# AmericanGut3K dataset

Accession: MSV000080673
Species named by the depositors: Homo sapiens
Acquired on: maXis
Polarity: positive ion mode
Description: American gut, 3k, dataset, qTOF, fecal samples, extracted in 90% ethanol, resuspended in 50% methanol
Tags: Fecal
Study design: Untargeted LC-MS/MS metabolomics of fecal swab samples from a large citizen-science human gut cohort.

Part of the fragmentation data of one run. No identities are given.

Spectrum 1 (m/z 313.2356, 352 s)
[80.9472,12.09], [111.0800,8.17], [139.0727,8.83], [149.0261,5.88], [167.0811,6.54],
[175.0925,8.17], [195.1183,7.51], [211.1452,7.19], [234.8815,6.54], [268.0962,100.00],
[271.0924,7.51], [286.1126,33.33], [288.9556,6.54], [313.2315,50.98]

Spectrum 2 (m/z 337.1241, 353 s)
[89.0590,29.73], [125.0284,43.23], [155.0828,41.88], [165.1194,40.54], [195.1201,33.76],
[249.1841,28.36], [260.2024,35.13], [277.1779,25.67], [280.9622,33.76], [289.8739,24.31],
[315.7122,32.42], [335.3091,27.02], [337.1284,100.00]

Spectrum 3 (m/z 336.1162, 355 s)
[165.0919,93.69], [189.0589,100.00], [195.1199,100.00], [201.9951,71.85], [216.0974,84.33],
[249.1833,100.00], [252.9348,71.85], [255.0825,81.21], [260.8627,68.73], [263.1657,100.00],
[274.9125,78.09], [308.0891,62.48], [316.0821,74.97], [334.1430,93.69]

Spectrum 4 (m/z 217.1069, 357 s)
[81.0690,9.79], [125.8619,4.75], [140.9922,8.31], [159.0085,14.83], [161.0674,6.23],
[177.0136,4.75], [189.9985,8.31], [215.0846,5.64], [217.1040,100.00]

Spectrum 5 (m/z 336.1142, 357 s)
[83.0674,7.78], [125.0332,6.18], [129.9410,6.18], [147.0828,5.04], [165.0534,7.55],
[178.0871,6.41], [236.9227,3.66], [249.1845,5.49], [279.6948,5.04], [281.9896,4.81],
[336.1180,100.00]

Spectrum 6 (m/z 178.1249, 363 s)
[74.9315,4.31], [91.0507,3.90], [119.0484,25.88], [121.0728,10.27], [149.0794,5.95],
[176.0631,6.16], [178.1214,100.00]

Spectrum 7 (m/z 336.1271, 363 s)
[125.0201,81.82], [212.9918,77.27], [219.0281,56.79], [221.1388,47.73], [249.1890,100.00],
[278.0868,43.18], [290.2103,59.06], [297.9908,61.33], [309.1373,43.18], [311.0158,36.36],
[328.3021,52.27], [334.1814,43.18]

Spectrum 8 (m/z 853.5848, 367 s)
[115.0736,3.19], [117.0908,3.46], [136.9290,3.19], [184.0693,4.65], [201.0117,3.72],
[204.8777,3.06], [233.1664,3.32], [259.1609,3.59], [684.4573,3.19], [814.9542,3.99],
[822.9518,4.25], [849.6396,9.17], [850.6288,4.65], [853.5887,100.00]

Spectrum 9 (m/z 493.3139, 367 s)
[155.0132,5.47], [163.0352,4.73], [199.0075,9.20], [296.3389,4.73], [314.1150,3.98],
[392.2740,5.72], [412.7327,4.23], [437.3140,6.22], [450.9052,4.23], [459.3095,5.72],
[493.3151,100.00]

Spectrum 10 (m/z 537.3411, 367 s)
[142.9507,4.60], [157.1260,5.52], [195.9406,5.75], [218.9197,5.06], [249.1783,7.35],
[258.9695,6.21], [314.9956,6.67], [336.8364,5.52], [351.2082,5.29], [357.0628,4.37],
[425.2057,5.29], [530.3274,4.37], [533.9709,5.29], [537.3386,100.00]

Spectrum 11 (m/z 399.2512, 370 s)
[101.0957,19.03], [124.9990,8.37], [133.9703,11.93], [143.0077,8.12], [148.9646,8.12],
[199.0698,50.00], [229.1686,10.41], [299.1629,100.00], [300.1630,12.18], [339.2275,13.20],
[366.9970,14.72], [367.9992,16.49], [397.3169,15.23], [399.2462,57.13]

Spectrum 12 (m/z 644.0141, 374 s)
[181.0872,10.22], [243.0343,7.74], [286.2517,5.57], [325.1570,5.26], [330.8154,5.57],
[355.2520,5.26], [426.0050,5.57], [463.2447,6.81], [509.9434,5.26], [588.1370,6.50],
[644.0119,100.00]

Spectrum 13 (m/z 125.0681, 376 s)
[83.0622,100.00], [84.0789,65.89], [115.9648,38.64]

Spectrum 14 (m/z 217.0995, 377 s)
[80.9483,100.00], [139.0731,60.61], [194.9915,78.79]

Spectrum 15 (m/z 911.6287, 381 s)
[117.0901,7.17], [283.2686,6.43], [294.8427,4.82], [355.2201,3.80], [594.8418,4.39],
[644.9185,4.09], [704.4058,3.95], [750.4794,5.26], [857.0220,3.80], [907.6805,14.77],
[908.6856,6.73], [909.7007,5.26], [909.9005,3.80], [911.6329,100.00]

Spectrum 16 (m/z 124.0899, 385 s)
[79.0551,5.53], [124.0872,100.00]

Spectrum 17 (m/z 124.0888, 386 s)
[84.0465,5.21], [107.0583,6.56], [124.0848,100.00]

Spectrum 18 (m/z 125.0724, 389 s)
[107.0605,16.20], [111.0961,29.57], [115.9617,21.12], [125.0699,100.00]

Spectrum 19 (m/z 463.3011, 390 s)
[153.0672,6.86], [168.0366,5.97], [206.1408,5.53], [227.2044,5.31], [239.1645,5.09],
[284.0728,6.63], [301.1990,7.52], [358.3189,5.97], [380.1000,7.75], [417.1986,5.75],
[421.2263,7.52], [443.2413,5.97], [456.8284,5.53], [463.3053,100.00]

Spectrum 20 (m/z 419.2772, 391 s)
[80.9466,64.10], [89.0578,53.85], [143.0157,100.00], [195.1056,41.03], [281.1549,46.15],
[293.1364,56.41], [342.2709,46.15], [357.2043,66.67], [361.2687,56.41], [399.2754,74.36],
[417.2680,66.67]

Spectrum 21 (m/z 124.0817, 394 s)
[83.0498,55.88], [96.0541,70.59], [101.8756,100.00], [113.9576,64.71]

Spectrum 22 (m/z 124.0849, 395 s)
[85.4935,3.42], [124.0861,100.00]

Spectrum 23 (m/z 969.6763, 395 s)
[117.0899,6.13], [227.1165,7.24], [276.9874,6.68], [343.2162,8.64], [397.1792,5.01],
[482.3899,5.01], [541.7080,7.52], [656.0742,4.74], [696.0406,5.01], [712.8559,5.85],
[835.4870,6.13], [965.7259,4.74], [966.7298,7.52], [969.6624,100.00]

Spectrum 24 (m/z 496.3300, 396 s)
[81.0303,7.09], [101.0600,7.35], [117.0901,7.90], [139.0482,5.99], [164.9321,7.09],
[187.1290,7.90], [197.1457,8.17], [218.9105,7.09], [273.1616,6.81], [279.2036,9.54],
[406.2958,5.99], [435.2672,9.27], [485.8441,8.45], [496.3301,100.00]

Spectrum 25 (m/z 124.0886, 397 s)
[79.0527,5.58], [84.0445,3.32], [107.0624,10.82], [124.0863,100.00]

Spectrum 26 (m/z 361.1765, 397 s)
[125.0272,3.08], [133.0296,4.31], [155.1088,3.08], [177.0571,2.92], [177.1640,3.69],
[226.9494,3.85], [251.2397,3.85], [265.2519,4.31], [274.0212,5.54], [285.9011,3.38],
[341.2448,11.54], [355.3483,6.92], [359.2296,5.38], [361.1755,100.00]

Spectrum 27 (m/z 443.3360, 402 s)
[80.9484,4.59], [82.9458,3.99], [153.1600,4.59], [291.2331,3.39], [337.0240,4.19],
[342.1960,4.39], [348.2635,5.79], [401.2556,5.99], [402.8303,3.59], [425.9430,4.99],
[427.1463,3.99], [429.2305,5.99], [441.0311,4.59], [443.3325,100.00]

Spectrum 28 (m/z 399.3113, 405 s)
[115.0510,86.84], [197.0912,50.00], [205.0986,60.53], [219.1355,50.00], [239.9201,71.05],
[280.1784,71.05], [285.2621,78.95], [310.9133,55.26], [311.2578,100.00], [341.2912,47.37],
[363.1385,86.84], [367.4530,84.21], [378.0117,97.37], [397.1735,50.00]

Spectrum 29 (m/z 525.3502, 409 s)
[186.1234,7.85], [206.1403,9.37], [224.9073,6.08], [274.1612,7.59], [315.2850,6.08],
[327.1993,12.15], [368.8202,5.32], [371.2463,6.08], [441.2038,6.58], [481.3843,5.57],
[509.4098,9.88], [510.4164,7.85], [523.3925,9.11], [525.3539,100.00]

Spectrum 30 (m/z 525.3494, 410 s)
[136.0594,9.41], [138.9772,13.17], [173.1162,9.41], [242.2845,9.41], [244.1666,8.47],
[298.9046,9.41], [315.2861,13.48], [341.1810,9.09], [345.1584,7.84], [383.9984,8.78],
[502.1582,9.41], [509.4036,17.24], [510.4089,10.66], [525.3513,100.00]

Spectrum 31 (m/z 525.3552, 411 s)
[81.0308,11.29], [101.0715,8.78], [117.0905,15.05], [118.0918,8.78], [129.0522,8.78],
[133.0419,10.35], [145.0420,8.47], [292.2245,15.99], [327.1963,11.29], [464.3149,9.09],
[486.9879,7.21], [522.2512,10.97], [523.3411,7.21], [525.3491,100.00]

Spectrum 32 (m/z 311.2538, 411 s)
[165.9332,8.45], [193.0513,8.45], [197.0988,6.99], [198.8639,6.12], [209.1271,5.54],
[251.1239,16.91], [254.1036,4.96], [255.1217,6.12], [269.3039,5.25], [292.1075,8.75],
[311.2546,100.00]

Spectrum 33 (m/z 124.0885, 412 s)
[83.0565,3.36], [124.0861,100.00]

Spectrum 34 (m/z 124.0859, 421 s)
[83.0464,2.48], [83.0609,6.89], [95.0489,2.80], [124.0867,100.00]

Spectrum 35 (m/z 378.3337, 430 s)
[80.9456,8.54], [89.0579,9.81], [133.9660,5.70], [185.1429,9.18], [293.0866,7.91],
[321.1943,9.49], [323.1562,8.23], [336.1309,10.13], [338.9362,5.38], [378.3378,100.00]

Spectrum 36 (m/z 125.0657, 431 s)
[83.0602,100.00], [107.0590,33.81], [117.1570,45.06]

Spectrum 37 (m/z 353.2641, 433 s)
[75.0281,18.66], [97.1068,9.91], [113.0763,9.33], [117.0741,14.58], [121.0676,13.71],
[147.0834,9.33], [159.0544,11.08], [159.1004,9.91], [218.9134,9.91], [313.2936,23.90],
[331.3040,100.00], [332.3026,41.99], [338.3354,12.24], [353.2690,98.24]

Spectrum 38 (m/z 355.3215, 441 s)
[77.0049,14.23], [85.0998,9.16], [93.0712,10.85], [99.0602,18.64], [111.0616,15.59],
[131.0880,35.25], [147.0924,10.85], [164.1503,10.85], [200.9930,8.47], [255.1249,11.87],
[313.2664,8.47], [313.2896,18.64], [331.3029,100.00], [332.3141,8.14]

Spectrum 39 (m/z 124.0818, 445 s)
[83.0588,70.56], [107.0596,100.00]

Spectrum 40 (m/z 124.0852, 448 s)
[84.0427,1.51], [107.0495,1.43], [119.9555,2.71], [124.0859,100.00]

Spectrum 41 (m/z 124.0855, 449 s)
[83.0596,2.23], [96.0830,1.18], [124.0859,100.00]

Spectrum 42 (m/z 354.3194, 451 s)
[76.0262,9.68], [95.0134,16.39], [107.0521,14.51], [111.0612,8.06], [121.0691,9.14],
[129.0770,13.44], [131.0892,14.78], [295.2822,10.49], [308.9003,10.49], [313.2911,20.43],
[314.2935,17.47], [331.3015,100.00], [332.3083,18.27], [354.3170,39.26]

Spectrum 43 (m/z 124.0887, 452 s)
[83.0590,1.11], [84.0421,1.14], [124.0863,100.00]

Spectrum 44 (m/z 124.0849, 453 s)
[83.0604,3.83], [95.0454,1.06], [106.8859,1.51], [114.9650,1.63], [124.0862,100.00]

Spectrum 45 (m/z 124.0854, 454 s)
[84.0548,2.24], [97.0761,2.70], [124.0859,100.00]

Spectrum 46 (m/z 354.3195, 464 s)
[77.0061,20.76], [93.0349,9.91], [95.0164,15.01], [95.0891,10.86], [99.0606,15.01],
[113.0747,9.58], [131.0891,29.71], [147.0855,17.57], [148.0886,12.46], [313.2932,33.54],
[314.2989,14.06], [331.2993,100.00], [332.2989,42.82], [354.3192,76.37]

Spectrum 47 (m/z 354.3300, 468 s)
[75.0260,22.51], [77.0049,22.03], [79.0215,10.90], [95.0158,8.29], [99.0605,27.49],
[113.0773,23.94], [117.0725,24.65], [131.0902,11.61], [147.0831,11.38], [159.1186,8.53],
[296.1246,9.95], [313.2908,30.10], [331.3008,100.00], [332.2999,18.96]

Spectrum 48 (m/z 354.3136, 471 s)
[75.0258,9.02], [95.0140,4.73], [99.0611,5.28], [113.0817,5.39], [117.0709,6.05],
[131.0877,9.35], [147.0815,10.01], [163.1135,5.83], [268.2652,5.61], [295.2896,5.83],
[313.2901,20.02], [331.3037,100.00], [332.3059,26.95], [349.2884,5.50]

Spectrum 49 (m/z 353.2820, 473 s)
[89.0414,10.71], [95.0164,8.69], [99.0599,12.12], [117.0725,10.50], [121.0664,8.08],
[147.0871,11.11], [215.1897,7.28], [295.2778,11.92], [313.2950,9.50], [314.3039,6.67],
[331.3056,100.00], [332.3068,19.19], [349.3130,9.30], [350.3118,9.09]

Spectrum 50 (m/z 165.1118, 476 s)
[83.0574,14.28], [124.0869,100.00], [125.0724,8.66], [165.1108,70.12]

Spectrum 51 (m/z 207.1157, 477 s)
[124.0907,7.63], [148.0852,27.54], [149.0951,10.17], [150.0503,9.32], [150.0731,13.14],
[165.1125,100.00], [166.0970,33.05], [166.1162,14.41]

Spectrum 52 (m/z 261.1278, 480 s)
[161.0985,10.63], [202.0976,9.64], [220.9387,7.97], [261.1303,100.00]

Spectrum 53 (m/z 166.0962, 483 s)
[84.0445,3.74], [98.0966,3.44], [123.0880,5.98], [124.0852,82.81], [125.0718,6.58],
[125.0880,4.33], [149.0691,4.18], [151.0109,4.78], [166.0953,100.00]

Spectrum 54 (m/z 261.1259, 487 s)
[200.1914,9.94], [208.8832,9.94], [221.1024,6.02], [243.1569,6.93], [249.8832,6.93],
[259.2247,5.42], [261.1299,100.00]

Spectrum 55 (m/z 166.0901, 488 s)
[83.0515,6.96], [124.0858,100.00], [125.0776,5.72], [126.0709,5.97], [149.0652,5.22],
[150.0658,8.96], [151.0099,6.72]

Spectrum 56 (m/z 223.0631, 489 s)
[93.9751,22.02], [155.9797,47.71], [158.9128,29.35], [159.9442,39.45], [163.1442,22.02],
[163.9734,20.18], [178.9619,25.68], [180.0742,20.18], [192.0043,20.18], [201.9768,31.20],
[207.0360,52.29], [208.0239,25.68], [209.0101,46.78], [223.0614,100.00]

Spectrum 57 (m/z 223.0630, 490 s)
[137.9635,11.29], [141.9377,15.05], [155.9706,11.83], [156.9831,37.65], [174.9947,10.22],
[181.9213,17.74], [190.9999,34.40], [200.9749,56.45], [207.0342,41.41], [209.0085,9.68],
[221.1085,10.75], [223.0658,100.00]

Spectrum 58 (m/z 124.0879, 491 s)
[82.0580,1.05], [83.0598,2.10], [107.0593,2.14], [124.0864,100.00]

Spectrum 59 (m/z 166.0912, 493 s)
[85.0375,5.43], [107.0576,3.88], [124.0665,16.28], [124.0854,100.00], [125.0858,12.02],
[138.9781,4.46], [148.0834,6.01], [149.0785,8.92], [155.9724,5.23]

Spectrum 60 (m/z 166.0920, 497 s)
[85.0375,3.86], [124.0855,100.00], [125.0831,7.93], [125.1314,6.10], [142.9682,3.86],
[146.1625,5.69], [148.0857,5.90]

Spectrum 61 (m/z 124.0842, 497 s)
[83.0620,1.90], [84.0435,0.89], [87.9991,0.64], [124.0859,100.00]

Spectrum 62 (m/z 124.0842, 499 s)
[83.0590,1.48], [124.0858,100.00]

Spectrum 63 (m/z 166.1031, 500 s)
[83.0842,6.00], [107.0529,11.61], [110.1058,7.87], [124.0866,100.00], [125.0712,21.36],
[126.9658,11.24], [141.0687,13.11], [148.0853,18.74], [149.0669,9.37], [149.0879,8.24],
[150.0613,9.37], [151.0149,11.61]

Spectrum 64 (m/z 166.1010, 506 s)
[124.0864,56.01], [125.0791,5.69], [126.1262,2.20], [135.0784,2.10], [138.0618,4.19],
[166.0971,100.00]

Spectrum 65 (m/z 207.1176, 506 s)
[84.0434,29.99], [148.0856,57.14], [149.0571,48.58], [151.1219,35.71], [165.1121,100.00],
[166.0764,40.01], [176.1114,37.14]

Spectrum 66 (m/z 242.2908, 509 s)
[85.1001,100.00], [115.9214,52.52], [121.0987,65.02], [125.9611,67.49], [156.9731,40.00],
[179.0479,85.03], [190.8740,67.49], [195.1689,57.51], [198.1487,79.99]

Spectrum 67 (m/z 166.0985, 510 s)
[82.0253,2.88], [84.0418,8.76], [84.0649,2.31], [121.0896,3.11], [124.0850,58.94],
[125.0811,6.11], [126.0933,3.00], [141.0636,1.84], [150.0632,3.34], [166.0963,100.00]

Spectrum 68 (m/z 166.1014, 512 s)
[83.0508,5.91], [84.0430,4.72], [85.0393,4.33], [95.0440,4.72], [122.0719,5.31],
[123.0944,3.54], [124.0859,100.00], [125.0730,3.54], [126.0595,6.89], [149.0718,11.02]

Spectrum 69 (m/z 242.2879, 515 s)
[85.1030,100.00], [113.1310,20.01], [122.0246,44.75], [201.1259,22.86], [215.0954,20.01],
[226.1801,25.72]

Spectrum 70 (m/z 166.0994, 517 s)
[83.0618,5.45], [123.0773,6.89], [124.0861,96.97], [125.0867,24.04], [126.0642,5.61],
[135.0850,4.65], [148.0842,7.69], [149.0746,3.52], [150.0702,3.04], [166.0963,100.00]

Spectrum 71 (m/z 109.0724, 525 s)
[87.0038,11.68], [96.0088,9.58], [109.0751,100.00]

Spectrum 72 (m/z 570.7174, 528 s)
[80.9461,7.06], [117.0938,8.59], [134.0408,7.98], [156.0233,7.36], [224.9626,10.13],
[246.8765,9.81], [293.6884,7.98], [313.3026,8.28], [321.1477,8.28], [426.0021,11.35],
[492.0090,8.59], [531.3124,8.59], [563.3813,12.57], [570.7241,100.00]

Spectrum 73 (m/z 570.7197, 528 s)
[101.0686,13.20], [117.0905,8.71], [157.1297,8.18], [166.1204,9.50], [186.1220,8.97],
[276.0014,8.44], [282.2816,8.97], [405.9872,9.23], [430.2239,7.65], [490.0022,7.12],
[533.6227,12.14], [568.4736,8.97], [569.1796,7.92], [570.7195,100.00]

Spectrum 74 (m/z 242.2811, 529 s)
[85.1020,10.21], [161.9561,4.45], [242.2834,100.00]

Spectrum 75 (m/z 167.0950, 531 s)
[83.0627,4.30], [84.0427,8.75], [85.0411,3.44], [109.0402,3.44], [111.0663,3.59],
[124.0860,100.00], [125.0708,11.19], [125.0912,10.19], [126.0290,3.16], [127.0586,4.02],
[148.0689,3.87], [148.0866,3.73], [150.0629,10.47], [151.0084,12.19]

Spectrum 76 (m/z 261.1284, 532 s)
[165.0833,9.73], [186.8805,8.21], [206.1188,5.17], [219.1610,6.08], [234.1240,5.77],
[259.1140,7.29], [261.1299,100.00]

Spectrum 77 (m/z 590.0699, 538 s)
[81.0294,7.05], [87.0452,7.88], [220.1402,6.43], [267.1815,8.30], [273.1827,5.81],
[285.0207,6.64], [310.3117,38.38], [363.9125,7.47], [371.2315,5.81], [427.2725,6.64],
[587.0519,8.09], [588.4137,6.43], [588.5453,6.64], [590.0656,100.00]

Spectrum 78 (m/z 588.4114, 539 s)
[117.0911,68.16], [186.9680,21.59], [215.1466,48.85], [265.9468,17.04], [351.9485,22.73],
[455.9878,21.02], [457.0870,18.75], [475.9990,36.35], [494.0077,30.69], [558.0172,60.79],
[584.8918,20.46], [585.4285,23.29], [586.0120,21.59], [586.0554,100.00]

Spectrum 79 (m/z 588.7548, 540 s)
[155.1031,16.54], [157.0928,13.39], [175.1336,25.98], [185.9503,12.60], [186.1310,15.75],
[228.8236,16.14], [247.8292,12.99], [258.8929,12.21], [409.2825,17.71], [475.1955,12.21],
[475.9776,17.71], [558.0192,55.91], [586.0460,100.00], [587.0514,20.47]

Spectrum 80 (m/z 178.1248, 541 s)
[91.0510,6.73], [119.0518,8.97], [135.0328,5.13], [136.0842,15.71], [137.0271,6.41],
[137.0911,16.66], [161.0642,7.37], [178.1228,100.00]

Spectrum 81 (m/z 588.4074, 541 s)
[80.9448,20.00], [115.0524,20.00], [154.0927,28.39], [162.9075,27.74], [175.1377,23.22],
[186.1346,31.60], [229.1474,22.58], [277.1427,30.96], [311.7141,20.65], [413.9826,27.10],
[476.0046,41.30], [558.0211,48.39], [583.8954,21.93], [586.0428,100.00]

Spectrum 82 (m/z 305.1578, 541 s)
[91.0511,33.35], [113.0582,29.17], [121.0232,29.17], [173.0678,38.90], [212.2322,100.00],
[241.2010,38.90], [248.0589,27.78], [263.1410,55.55], [272.1650,26.40], [303.1408,98.60]

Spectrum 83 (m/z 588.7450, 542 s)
[117.0913,22.41], [156.0965,14.22], [186.1213,24.13], [227.9207,18.10], [245.9326,21.98],
[286.9411,14.66], [310.3121,19.82], [311.9287,21.12], [329.9556,15.52], [447.4841,15.94],
[558.0140,40.94], [585.3179,15.52], [586.0464,100.00], [587.0551,21.98]

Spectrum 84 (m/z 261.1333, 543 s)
[161.0669,84.39], [219.1483,62.50], [220.1470,100.00]

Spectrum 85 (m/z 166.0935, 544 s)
[84.0433,8.61], [117.9427,2.55], [124.0864,76.56], [125.0763,4.72], [148.0865,11.38],
[166.0959,100.00]

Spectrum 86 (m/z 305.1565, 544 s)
[159.0709,4.78], [171.9808,7.17], [200.1012,4.78], [205.0831,7.17], [212.2362,6.87],
[217.0154,5.08], [225.1861,5.37], [244.1014,7.46], [245.0971,6.57], [263.8350,9.55],
[303.1403,4.78], [305.1547,100.00]

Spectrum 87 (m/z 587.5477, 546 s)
[81.0282,4.01], [117.0909,8.61], [118.0902,4.48], [175.1355,6.72], [204.1547,5.66],
[244.1653,5.66], [245.9429,9.08], [258.8875,4.01], [349.2681,4.24], [413.9874,5.07],
[557.1251,4.36], [558.0161,18.75], [582.3968,4.24], [587.5523,100.00]

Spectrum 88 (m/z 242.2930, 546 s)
[113.1395,88.09], [140.1088,100.00], [160.1102,45.23], [195.0889,54.74], [196.0138,52.37],
[202.2174,57.12], [226.1184,40.47]

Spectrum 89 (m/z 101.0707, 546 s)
[100.0748,12.51], [101.0706,100.00]

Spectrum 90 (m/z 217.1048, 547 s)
[92.0521,12.94], [109.0651,5.99], [130.0412,7.57], [136.1044,10.10], [174.0757,7.26],
[177.0849,7.57], [188.0990,12.94], [217.1028,100.00]

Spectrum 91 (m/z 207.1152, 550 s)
[84.0458,10.52], [96.0801,10.25], [124.0867,12.19], [126.0737,6.10], [148.0855,21.61],
[149.0539,6.93], [149.0926,8.59], [150.0674,19.12], [163.1465,5.26], [165.1122,100.00],
[166.0979,32.68], [166.1197,4.99], [189.0767,7.20], [191.0862,4.99]
